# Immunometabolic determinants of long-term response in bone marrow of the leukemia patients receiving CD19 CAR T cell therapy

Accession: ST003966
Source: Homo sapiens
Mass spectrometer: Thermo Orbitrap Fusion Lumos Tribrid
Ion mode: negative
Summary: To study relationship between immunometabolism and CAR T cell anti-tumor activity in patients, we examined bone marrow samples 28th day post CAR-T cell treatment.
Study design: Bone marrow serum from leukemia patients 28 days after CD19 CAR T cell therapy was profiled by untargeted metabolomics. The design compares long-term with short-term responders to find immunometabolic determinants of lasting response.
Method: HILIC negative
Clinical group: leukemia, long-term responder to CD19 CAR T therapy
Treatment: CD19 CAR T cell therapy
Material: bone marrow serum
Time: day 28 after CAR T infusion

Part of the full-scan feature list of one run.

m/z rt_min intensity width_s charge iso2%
347.2161 9.25 3.1e5 2 - -
156.0778 9.25 2.2e5 3 - -
521.3282 9.25 1.9e5 2 - -
337.1108 9.25 1.5e5 3 - -
174.1014 9.25 1.4e5 3 - -
271.0814 9.25 9.9e4 3 - -
263.9399 9.25 9.6e4 12 - -
350.1559 9.25 9.0e4 3 - -
112.9373 9.25 9.5e5 5 - -
203.0673 9.25 2.7e5 4 1 -
259.0224 9.25 2.5e5 3 - -
260.0888 9.25 2.4e5 4 1 -
114.9331 9.25 8.2e4 4 - -
293.0538 9.27 7.0e5 2 - -
227.1014 9.27 4.2e5 4 - -
236.0234 9.27 1.9e5 2 - -
572.2807 9.27 1.6e5 2 - -
315.0359 9.27 1.2e5 2 - -
241.0862 9.27 9.0e4 2 - -
445.1840 9.27 8.5e4 2 - -
320.0624 9.27 1.0e6 2 - -
302.0518 9.27 9.7e5 2 - -
265.0475 9.27 2.6e5 2 - -
240.0514 9.27 2.4e5 2 - -
110.0248 9.27 1.1e5 3 - -
146.0953 9.27 7.7e4 3 - -
133.0142 9.28 1.1e6 14 1 -
369.0393 9.28 8.5e5 2 - -
111.0088 9.28 4.2e5 5 1 -
114.0276 9.28 1.9e5 5 - -
88.9881 9.28 1.9e5 5 - -
194.0386 9.28 1.7e5 5 1 -
113.0213 9.28 1.6e5 5 - -
173.0091 9.28 9.6e4 7 - -
488.9892 9.28 9.0e4 2 - -
149.0091 9.28 7.6e4 3 - -
371.0352 9.28 7.1e4 2 - -
470.6695 9.29 5.0e5 2 2 -
418.0301 9.29 1.7e5 2 - -
176.9337 9.29 1.6e5 3 - -
158.9391 9.29 1.6e5 6 - -
115.0036 9.29 1.6e5 14 - -
265.9194 9.29 1.1e5 3 - -
118.9986 9.29 8.2e4 5 - -
79.9573 9.30 6.1e5 3 - -
97.9593 9.30 5.5e5 3 - -
196.9315 9.30 4.4e5 2 - -
176.9170 9.30 4.1e5 2 - -
195.9268 9.30 4.0e5 2 - -
252.9148 9.30 3.6e5 3 - -
175.9369 9.30 1.3e5 3 - -
314.8770 9.30 1.0e5 4 - -
292.8953 9.30 6.5e4 3 - -
218.9052 9.32 1.9e5 5 - -
330.8420 9.32 8.8e4 4 - -
336.8590 9.33 3.4e5 2 - -
265.0476 9.33 2.9e5 4 - -
121.0444 9.33 2.4e5 24 - -
238.8915 9.33 2.4e5 4 - -
275.0885 9.33 1.9e5 2 - -
293.0450 9.33 1.6e5 2 - -
358.8409 9.33 1.4e5 2 - -
310.0538 9.33 7.2e4 3 - -
253.0323 9.34 5.5e5 3 1 8
132.0302 9.34 2.8e5 5 - -
260.8733 9.34 2.5e5 4 - -
251.0320 9.34 2.4e5 4 - -
293.0539 9.34 2.3e5 3 - -
195.0503 9.34 2.1e5 11 - -
146.0458 9.34 1.7e5 5 - -
178.9632 9.34 1.3e5 8 - -
287.0296 9.34 1.2e5 4 - -
341.9997 9.34 1.1e5 4 - -
145.0506 9.34 1.0e5 27 - -
189.0518 9.34 9.2e4 3 - -
179.0382 9.34 8.7e4 43 - -
313.1859 9.34 8.3e4 4 - -
336.8689 9.34 7.5e4 4 - -
341.1921 9.34 6.7e4 4 - -
227.1014 9.35 4.2e5 5 1 -
119.0170 9.35 2.5e5 38 1 -
299.1701 9.35 1.7e5 4 1 -
94.9806 9.35 1.6e5 52 - -
261.0728 9.35 1.4e5 3 - -
273.0139 9.35 1.3e5 4 - -
145.0619 9.35 1.1e5 5 - -
319.0634 9.35 1.1e5 4 - -
275.0142 9.35 1.0e5 4 - -
168.0778 9.35 9.1e4 5 - -
182.0319 9.35 8.7e4 21 - -
243.0622 9.35 7.7e4 3 - -
327.1766 9.35 7.0e4 4 - -
315.0358 9.35 6.4e4 4 - -
265.0569 9.35 6.4e4 4 - -
318.0944 9.36 2.5e5 2 - -
236.1055 9.36 1.1e5 28 - -
285.1544 9.36 1.1e5 4 - -
259.0224 9.36 1.0e5 5 - -
238.9009 9.36 7.8e4 4 - -
213.0856 9.37 4.9e5 5 1 -
78.9590 9.37 3.2e5 27 - -
302.1471 9.37 2.7e5 3 - -
305.0477 9.37 1.2e5 4 - -
255.1075 9.37 1.1e5 5 - -
166.9837 9.37 9.2e4 24 - -
324.1290 9.37 8.2e4 2 - -
221.0601 9.37 7.3e4 2 - -
96.9695 9.38 5.4e5 27 - -
200.9451 9.38 2.2e5 5 - -
154.9474 9.38 1.6e5 4 - -
251.0414 9.38 7.4e4 4 - -
295.0887 9.38 7.2e4 4 - -
435.0454 9.38 7.2e4 2 - -
172.9579 9.39 6.2e5 4 - -
274.1408 9.39 5.1e5 2 1 -
353.0596 9.39 4.2e5 2 1 8
232.9247 9.39 1.9e5 3 - -
296.1228 9.39 1.7e5 2 - -
247.0572 9.39 1.3e5 3 - -
208.9346 9.39 1.2e5 4 - -
229.0466 9.39 1.1e5 3 - -
128.0353 9.39 9.9e4 5 - -
282.9482 9.39 6.7e4 5 - -
156.9975 9.39 6.5e4 22 - -
260.1252 9.39 1.6e5 3 - -
400.0232 9.40 9.8e4 2 - -
318.0200 9.41 1.0e6 3 1 7
175.0183 9.41 3.4e5 3 - -
177.0340 9.41 1.3e5 4 - -
415.9878 9.41 1.3e5 3 - -
394.0056 9.41 1.0e5 3 - -
143.0462 9.41 6.9e4 3 - -
437.9695 9.41 6.6e4 3 - -
120.0124 9.42 1.0e6 4 1 5
358.9660 9.42 3.4e5 4 1 15
151.9845 9.42 1.9e5 4 - -
74.0069 9.42 1.8e5 4 - -
380.9477 9.42 1.8e5 4 - -
336.9845 9.42 1.7e5 5 - -
558.0447 9.42 7.2e4 3 - -
580.0268 9.42 6.9e4 3 - -
103.0037 9.42 6.6e4 23 - -
501.0229 9.43 2.8e5 3 1 17
523.0047 9.43 2.3e5 4 1 17
276.9724 9.43 8.0e4 6 - -
358.9760 9.44 1.6e5 6 - -
544.9867 9.44 9.8e4 4 1 -
161.0932 9.44 8.4e4 5 - -
86.0247 9.44 7.2e4 5 - -
343.0017 9.47 3.7e5 10 1 -
116.9285 9.47 3.5e5 25 - -
380.9578 9.47 1.6e5 9 - -
73.0294 9.48 6.3e5 15 - -
390.0414 9.48 4.4e5 3 1 9
412.0234 9.48 1.8e5 3 1 -
425.0810 9.51 5.5e5 3 1 7
447.0630 9.51 2.0e5 3 - -
469.0451 9.51 8.0e4 3 - -
337.1082 9.52 1.5e5 2 - -
341.9662 9.52 8.5e4 19 - -
174.9541 9.54 1.1e5 13 - -
113.9889 9.55 1.5e5 22 - -
141.0202 9.56 9.0e4 23 - -
307.1513 9.56 8.8e4 4 - -
178.9727 9.56 1.6e5 19 - -
196.9943 9.56 1.5e5 15 - -
223.0200 9.57 1.1e5 20 - -
194.9887 9.58 1.2e5 16 - -
237.8712 9.58 8.8e4 15 - -
299.0062 9.59 9.9e4 17 - -
292.8916 9.59 7.1e4 11 - -
172.9579 9.60 8.9e5 14 - -
208.9346 9.60 2.0e5 11 - -
116.0717 9.60 1.5e5 79 - -
210.9314 9.60 9.3e4 10 - -
171.0275 9.60 6.7e4 12 - -
232.9247 9.61 3.4e5 12 - -
121.0295 9.61 2.5e5 160 - -
323.1461 9.61 1.7e5 3 1 -
254.9608 9.61 1.1e5 12 - -
173.9575 9.61 8.7e4 14 1 -
286.9508 9.61 6.8e4 10 - -
154.9474 9.62 2.2e5 14 - -
231.9786 9.64 2.5e5 51 - -
141.0218 9.64 9.2e4 23 - -
260.9757 9.64 6.5e4 13 - -
240.8708 9.65 1.2e5 16 - -
238.8701 9.65 9.9e4 14 - -
299.0299 9.65 8.4e4 14 - -
282.9577 9.65 7.6e4 13 - -
75.0087 9.65 3.6e5 294 - -
234.8722 9.65 7.7e4 14 - -
132.9962 9.71 8.7e4 12 - -
485.1993 9.72 9.5e4 3 1 -
290.0883 9.77 9.7e4 7 - -
178.9602 9.79 6.4e4 18 - -
171.0151 9.79 6.4e4 10 - -
485.0495 9.80 3.1e5 6 1 39
254.9486 9.80 1.8e5 17 - -
460.9951 9.80 1.8e5 6 1 52
